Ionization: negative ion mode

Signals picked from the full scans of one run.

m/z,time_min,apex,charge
806.968,4.37,4.7e1,-
769.222,4.40,1.1e2,-
146.895,4.40,2.9e1,-
740.199,4.44,3.8e1,-
159.896,4.54,4.4e1,-
158.892,4.54,4.4e1,-
248.937,4.54,2.6e1,-
679.082,4.57,7.3e2,-
579.173,4.59,3.0e3,1
723.049,4.59,8.1e2,-
721.050,4.59,7.2e2,1
725.070,4.59,5.6e2,-
720.051,4.59,5.6e2,-
661.121,4.59,4.1e2,-
719.053,4.59,3.7e2,-
681.082,4.59,3.5e2,-
677.083,4.59,3.4e2,-
613.136,4.59,2.6e2,-
727.085,4.59,1.6e2,-
718.059,4.59,1.5e2,-
615.136,4.59,1.1e2,-
809.086,4.59,9.7e1,-
811.096,4.59,6.6e1,-
803.019,4.59,6.0e1,-
737.050,4.59,5.0e1,-
801.025,4.59,3.8e1,-
736.050,4.59,3.7e1,-
633.072,4.59,3.3e1,-
577.154,4.61,6.7e4,1
780.997,4.61,8.2e1,-
607.165,4.66,1.3e4,1
753.061,4.66,3.5e2,1
610.179,4.66,2.6e2,-
757.091,4.66,2.1e2,-
750.058,4.66,2.0e2,-
707.093,4.66,2.0e2,-
752.060,4.66,1.8e2,-
711.091,4.66,1.2e2,-
643.144,4.66,7.5e1,-
734.070,4.66,2.7e1,-
178.843,4.66,2.6e1,-
463.087,4.68,7.5e2,-
163.038,4.68,4.6e2,-
164.893,4.76,3.9e1,-
241.983,4.76,3.8e1,-
389.124,4.78,2.4e2,-
505.134,4.78,8.7e1,-
466.236,4.78,6.3e1,-
649.172,4.81,3.9e1,-
306.078,4.83,1.4e2,-
163.039,4.83,3.1e1,-
735.067,4.86,8.6e2,-
339.070,4.86,4.1e2,-
737.068,4.86,3.9e2,-
224.066,4.86,3.5e2,-
677.131,4.86,1.9e2,-
496.246,4.88,2.2e2,-
164.046,4.88,1.1e2,-
805.020,4.88,6.0e1,-
208.038,4.88,5.0e1,-
115.002,4.88,4.2e1,-
149.024,4.88,2.7e1,-
223.058,4.90,5.9e2,-
193.048,4.90,3.1e2,1
160.893,4.90,5.5e1,-
133.014,4.95,1.6e2,-
1058.401,5.03,7.3e2,1
156.895,5.05,4.0e1,-
161.893,5.08,3.9e1,-
416.104,5.10,6.7e2,-
447.091,5.10,5.9e2,1
477.104,5.10,1.0e2,-
1144.415,5.22,9.1e1,-
162.893,5.22,7.4e1,-
159.893,5.22,4.4e1,-
478.089,5.27,1.4e2,-
419.132,5.29,2.5e2,-
161.895,5.29,3.5e1,-
896.351,5.42,1.0e2,-
734.253,5.48,3.6e1,-
161.893,5.49,3.7e1,-
431.099,5.53,9.4e1,-
720.276,5.58,2.2e3,1
718.261,5.58,2.9e2,-
776.199,5.58,1.7e2,-
273.170,5.58,1.3e2,-
773.186,5.58,1.1e2,1
848.163,5.58,7.3e1,-
846.161,5.58,6.4e1,-
845.156,5.58,5.8e1,-
772.194,5.58,5.8e1,-
842.161,5.58,4.4e1,-
768.256,5.58,3.9e1,-
736.266,5.58,3.7e1,1
690.271,5.59,1.7e2,1
144.895,5.59,3.0e1,-
164.896,5.65,3.8e1,-
160.892,5.66,4.8e1,-
601.263,5.70,5.2e1,-
775.316,5.71,4.9e1,-
